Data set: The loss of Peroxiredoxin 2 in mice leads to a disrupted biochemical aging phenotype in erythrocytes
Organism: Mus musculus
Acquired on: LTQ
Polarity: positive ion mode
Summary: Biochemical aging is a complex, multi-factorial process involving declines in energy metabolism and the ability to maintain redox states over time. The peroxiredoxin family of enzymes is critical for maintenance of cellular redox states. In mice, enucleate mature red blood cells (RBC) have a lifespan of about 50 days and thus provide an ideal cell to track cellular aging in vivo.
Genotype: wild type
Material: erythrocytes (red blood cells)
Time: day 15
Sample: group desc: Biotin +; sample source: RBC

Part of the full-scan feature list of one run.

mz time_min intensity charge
204.1 1.06 7.3e5 1
170.0 1.09 1.1e7 1
338.8 1.09 3.4e5 1
348.1 1.10 3.9e5 1
153.1 1.13 3.3e7 1
304.7 1.13 7.2e5 1
303.9 1.13 2.0e5 -
338.0 1.14 4.6e5 1
151.1 1.14 1.5e5 -
150.1 1.14 4.8e5 -
308.1 1.16 1.5e7 1
614.8 1.16 8.5e5 1
921.7 1.16 3.3e5 1
114.1 1.16 2.8e5 1
614.2 1.16 1.0e5 -
123.1 1.17 2.3e5 -
137.1 1.18 3.3e5 -
332.7 1.24 1.8e5 1
664.0 1.24 1.6e6 1
262.2 1.26 2.2e5 1
202.2 1.27 3.5e5 1
181.1 1.28 1.1e5 -
395.0 1.30 8.7e5 1
124.1 1.30 1.2e6 1
290.1 1.30 7.5e5 1
360.2 1.30 2.2e5 1
129.1 1.30 1.1e5 -
107.1 1.31 1.0e6 1
138.9 1.31 5.7e5 1
186.1 1.34 1.1e7 1
613.2 1.34 6.3e6 1
919.0 1.34 3.5e5 -
371.0 1.34 1.0e5 1
307.2 1.35 1.7e7 1
185.4 1.35 8.2e5 -
138.2 1.50 1.1e5 -
268.2 1.50 2.8e5 -
528.9 1.50 2.0e5 1
135.1 1.51 3.9e7 1
268.9 1.51 1.1e6 1
132.2 1.52 3.3e5 1
152.1 1.63 1.1e5 -
182.1 1.65 9.3e4 -
168.1 1.67 1.0e5 -
100.2 1.68 9.3e4 -
174.1 1.86 2.4e7 1
347.0 1.86 7.4e5 1
346.2 1.86 2.0e5 -
172.3 1.86 1.8e5 -
567.9 1.86 1.6e5 1
173.2 1.86 1.5e6 -
247.1 1.87 2.0e5 1
166.1 1.88 1.3e5 -
100.1 1.90 1.2e5 -
226.0 1.98 1.6e5 1
212.1 1.98 1.3e5 -
195.2 1.98 1.0e5 -
220.1 2.04 1.4e5 1
195.9 2.11 1.3e5 -
129.1 2.18 9.4e4 -
210.1 2.22 2.1e7 1
419.0 2.22 1.1e6 1
418.3 2.22 3.5e5 -
298.1 2.24 1.2e5 1
270.0 2.27 1.8e5 1
130.2 2.29 1.3e6 1
240.1 2.31 1.0e5 1
114.1 2.49 4.8e5 1
314.1 2.50 1.7e5 1
197.0 2.57 2.8e5 -
198.1 2.57 1.1e5 -
192.1 2.60 1.1e5 1
169.1 2.60 4.7e6 1
186.0 2.60 2.0e6 -
187.0 2.60 5.1e5 1
191.1 2.60 4.1e5 -
359.0 2.60 2.7e5 1
358.1 2.60 9.7e4 -
336.5 2.60 9.7e4 -
168.2 2.61 8.0e5 -
390.3 2.62 1.5e5 -
185.1 2.63 1.0e7 -
368.8 2.63 2.5e6 1
201.9 2.63 2.3e6 1
368.1 2.63 6.4e5 -
207.1 2.63 5.3e5 1
201.3 2.63 4.8e5 -
390.9 2.63 4.0e5 1
385.5 2.63 1.8e5 1
457.2 2.64 7.5e5 1
358.1 2.69 1.7e5 1
200.1 2.74 5.6e7 1
202.1 2.74 1.7e7 1
398.7 2.74 1.3e6 1
400.7 2.74 7.5e5 1
593.7 2.75 3.0e5 1
394.5 2.79 1.0e5 -
388.2 2.84 9.2e4 1
402.2 2.86 1.2e5 1
637.6 2.95 9.8e4 -
244.1 2.96 1.1e7 1
246.0 2.96 1.0e7 1
488.6 2.96 2.7e5 1
639.8 2.96 1.1e5 1
195.9 2.99 2.3e5 -
197.1 2.99 2.0e5 -
124.1 3.01 1.0e5 -
299.1 3.11 7.3e5 1
234.0 3.17 5.0e6 1
239.1 3.17 6.1e5 1
454.9 3.17 5.6e5 1
217.1 3.18 1.8e6 1
139.2 3.18 1.6e5 1
394.5 3.22 1.1e5 -
442.0 3.25 1.1e5 1
327.1 3.27 3.6e5 1
151.1 3.40 1.7e6 1
173.0 3.40 1.6e5 -
166.1 3.54 9.8e4 -
199.0 3.55 4.4e6 1
182.2 3.55 2.0e6 1
204.1 3.55 5.2e5 1
378.7 3.55 1.5e5 -
382.9 3.55 1.4e5 -
198.0 3.56 1.6e7 -
181.1 3.56 8.0e6 -
203.1 3.56 1.6e6 -
180.2 3.56 1.1e6 -
377.6 3.56 3.6e5 -
360.8 3.56 3.3e5 1
136.2 3.56 2.1e5 -
445.9 3.56 1.5e5 -
376.5 3.56 1.4e5 -
315.1 3.56 9.2e4 -
197.2 3.57 2.4e6 -
135.1 3.57 1.0e6 -
360.6 3.57 2.7e5 -
240.0 3.57 1.2e5 -
579.1 3.57 1.1e5 1
445.0 3.57 9.2e4 -
202.1 3.57 1.9e5 -
179.2 3.57 9.9e4 -
173.0 3.64 1.7e5 -
394.4 3.70 1.0e5 -
316.0 3.78 1.4e5 1
151.1 3.79 4.8e5 -
167.0 3.79 1.5e5 -
172.2 3.79 1.3e5 -
150.1 3.79 1.5e6 -
149.1 3.80 1.0e5 -
378.0 3.81 1.7e5 1
377.0 3.81 9.4e4 -
361.2 3.92 1.5e5 1
206.1 3.93 1.2e5 -
320.0 3.95 1.7e5 -
302.1 3.95 1.1e5 -
301.1 3.95 1.0e5 -
319.0 3.96 2.4e5 -
288.2 3.96 1.3e5 1
394.5 4.13 1.1e5 -
211.4 4.18 2.6e5 -
195.9 4.18 1.6e5 -
217.1 4.18 1.4e5 -
212.1 4.19 1.6e6 1
195.1 4.19 3.4e5 -
254.0 4.19 1.0e5 -
394.5 4.22 1.2e5 -
278.2 4.24 1.2e7 1
670.9 4.24 1.2e5 -
411.2 4.26 9.4e4 -
394.5 4.48 1.1e5 -
226.0 4.58 1.1e6 -
227.0 4.58 3.2e5 1
209.1 4.58 1.9e5 -
231.1 4.58 1.3e5 -
268.0 4.58 1.0e5 -
514.2 4.60 2.1e5 1
390.0 4.60 1.6e5 -
389.1 4.60 1.1e5 -
331.0 4.63 6.2e5 -
332.0 4.63 4.0e5 1
330.3 4.63 3.9e5 -
314.1 4.63 3.2e5 -
268.2 4.63 2.4e5 -
315.2 4.63 2.3e5 -
336.2 4.63 1.7e5 -
269.2 4.63 1.2e5 -
811.1 4.63 1.2e5 -
394.5 4.65 1.2e5 -
615.3 4.67 3.9e5 1
223.0 4.69 3.1e5 1
567.7 4.71 9.9e4 -
576.6 4.72 1.3e5 -
595.2 4.73 1.2e5 -
585.3 4.73 1.2e5 1
594.2 4.74 1.3e5 -
603.0 4.74 1.2e5 -
603.9 4.74 1.1e5 1
612.9 4.75 1.5e5 1
620.6 4.76 2.0e5 -
612.0 4.76 1.9e5 -
621.6 4.76 1.8e5 1
630.4 4.76 2.0e5 1
629.4 4.76 1.9e5 -
638.3 4.77 2.7e5 1
640.1 4.77 1.3e5 1
542.2 4.77 1.3e5 -
528.3 4.77 1.2e5 -
636.7 4.77 1.1e5 -
634.9 4.77 1.1e5 1
631.2 4.77 1.0e5 1
535.6 4.77 9.3e4 1
656.8 4.78 2.9e5 -
647.1 4.78 2.6e5 -
550.4 4.78 2.1e5 1
394.5 4.78 1.5e5 -
649.1 4.78 1.4e5 1
543.0 4.78 1.4e5 1
804.3 4.78 1.1e5 1
655.9 4.78 2.6e5 -
557.9 4.78 2.1e5 -
657.9 4.78 2.0e5 -
558.8 4.78 1.8e5 1
549.5 4.78 1.6e5 -
565.0 4.78 1.4e5 -
652.4 4.78 1.4e5 1
171.1 4.78 1.2e5 -
650.9 4.78 1.0e5 -
811.0 4.78 9.9e4 1
815.3 4.78 9.3e4 1
673.4 4.79 4.2e5 -
674.5 4.79 3.0e5 1
664.6 4.79 2.9e5 -
665.6 4.79 2.6e5 -
557.0 4.79 2.3e5 -
670.1 4.79 2.2e5 -
666.7 4.79 2.2e5 1
565.7 4.79 2.1e5 1
837.3 4.79 1.5e5 1
661.2 4.79 1.4e5 1
648.4 4.79 1.1e5 -
158.2 4.79 1.0e5 -
663.2 4.79 9.9e4 -
683.4 4.80 2.7e5 -
572.4 4.80 2.3e5 -
573.3 4.80 1.9e5 1
668.7 4.80 1.7e5 -
678.8 4.80 1.5e5 -
672.1 4.80 1.2e5 -
547.2 4.80 1.0e5 -
849.5 4.80 9.7e4 -
677.3 4.80 9.4e4 1
691.2 4.80 4.2e5 1
579.1 4.80 3.9e5 -
571.6 4.80 3.2e5 -
580.0 4.80 2.7e5 -
684.2 4.80 2.1e5 1
693.0 4.80 2.0e5 1
687.6 4.80 1.9e5 -
244.1 4.80 1.5e5 -
256.0 4.80 1.5e5 1
576.2 4.80 1.2e5 -
699.9 4.81 4.2e5 -
700.9 4.81 3.7e5 1
586.6 4.81 3.6e5 -
710.6 4.81 2.5e5 1
593.6 4.81 2.3e5 -
709.8 4.81 2.1e5 -
870.4 4.81 1.7e5 -
588.0 4.81 1.7e5 -
698.2 4.81 1.3e5 -
583.4 4.81 1.2e5 -
589.0 4.81 1.1e5 -
686.1 4.81 9.9e4 -
689.7 4.81 9.8e4 -
616.2 4.82 4.1e6 1
718.6 4.82 4.3e5 1
601.1 4.82 4.2e5 -
614.3 4.82 3.3e5 -
717.6 4.82 3.1e5 -
595.4 4.82 1.8e5 1
714.1 4.82 1.6e5 1
707.4 4.82 1.5e5 1
591.6 4.82 1.5e5 -
705.3 4.82 1.4e5 1
598.4 4.82 1.3e5 -
448.1 4.82 1.0e5 -
644.3 4.82 1.0e5 -
609.3 4.82 4.4e5 1
726.4 4.82 3.9e5 1
608.3 4.82 3.5e5 -
728.1 4.82 1.6e5 1
731.8 4.82 1.5e5 1
598.1 4.82 1.2e5 -
599.1 4.82 1.1e5 -
716.1 4.82 1.0e5 -
607.1 4.82 9.9e4 -
736.1 4.83 3.8e5 1
623.0 4.83 3.0e5 -
743.9 4.83 2.7e5 -
744.9 4.83 2.2e5 -
735.1 4.83 1.9e5 -
746.0 4.83 1.9e5 -
613.6 4.83 1.7e5 -
740.4 4.83 1.3e5 -
925.3 4.83 1.2e5 -
731.4 4.83 1.2e5 1
604.5 4.83 9.8e4 -
630.5 4.84 4.9e5 1
638.6 4.84 4.3e5 1
637.7 4.84 3.9e5 -
753.7 4.84 2.8e5 -
752.7 4.84 2.8e5 -
632.0 4.84 2.6e5 -
761.7 4.84 2.4e5 -
762.5 4.84 2.3e5 1
770.3 4.84 2.2e5 1
620.3 4.84 1.5e5 1
625.7 4.84 1.5e5 -
767.0 4.84 1.3e5 -
629.3 4.84 1.2e5 -
634.6 4.84 1.1e5 -
642.3 4.84 1.1e5 -
633.4 4.84 1.0e5 -
645.1 4.84 3.3e5 -
645.9 4.84 2.7e5 -
660.4 4.84 2.7e5 -
646.7 4.84 2.3e5 -
562.5 4.84 1.8e5 -
772.2 4.84 1.8e5 1
643.0 4.84 1.8e5 1
780.1 4.84 1.7e5 -
555.8 4.84 1.6e5 -
640.7 4.84 1.6e5 -
781.1 4.84 1.5e5 -
650.3 4.84 1.2e5 -
635.5 4.84 1.2e5 -
556.6 4.84 1.1e5 -
652.4 4.85 4.2e5 1
668.1 4.85 3.1e5 -
660.6 4.85 2.9e5 -
667.0 4.85 2.8e5 -
659.6 4.85 2.5e5 -
574.4 4.85 2.4e5 1
581.5 4.85 2.3e5 -
580.6 4.85 2.1e5 -
797.7 4.85 1.7e5 -
656.7 4.85 1.7e5 1
788.0 4.85 1.6e5 1
668.7 4.85 1.5e5 -
805.6 4.85 1.4e5 1
563.5 4.85 1.3e5 -
796.8 4.85 1.2e5 -
789.7 4.85 1.1e5 1
674.3 4.86 2.1e5 -
587.7 4.86 1.8e5 -
683.3 4.86 1.6e5 -
682.5 4.86 1.5e5 -
671.7 4.86 1.4e5 -
689.9 4.86 1.3e5 -
815.2 4.86 1.2e5 -
679.8 4.86 1.2e5 -
676.1 4.86 1.1e5 1
678.9 4.86 1.1e5 -
814.3 4.86 1.0e5 -
673.2 4.86 1.0e5 -
807.6 4.86 1.0e5 1
697.3 4.86 1.8e5 -
593.2 4.86 1.7e5 -
599.6 4.86 1.4e5 -
689.0 4.86 1.4e5 -
704.8 4.86 1.0e5 -
712.0 4.86 1.0e5 1
718.4 4.87 1.6e5 -
612.1 4.87 1.5e5 -
618.4 4.87 1.5e5 -
696.3 4.87 1.4e5 -
811.0 4.87 1.2e5 -
826.4 4.87 1.1e5 -
290.3 4.88 2.3e5 1
186.2 4.90 5.5e5 1
225.2 4.92 1.6e5 -
218.1 4.92 9.4e4 -
344.3 4.94 1.6e5 -
304.3 4.94 9.6e4 -
288.3 4.94 5.5e5 1
347.0 4.96 1.8e5 1
346.1 4.97 1.1e5 -
811.3 5.00 1.1e5 -
394.5 5.01 1.3e5 -
247.9 5.03 2.7e5 1
231.1 5.03 1.2e5 -
253.2 5.03 9.4e4 -
292.0 5.04 5.3e5 1
297.2 5.04 2.7e5 1
332.4 5.04 1.5e5 -
316.4 5.05 2.7e5 1
690.4 5.05 1.1e5 1
372.4 5.05 9.8e4 -
326.4 5.05 2.0e5 1
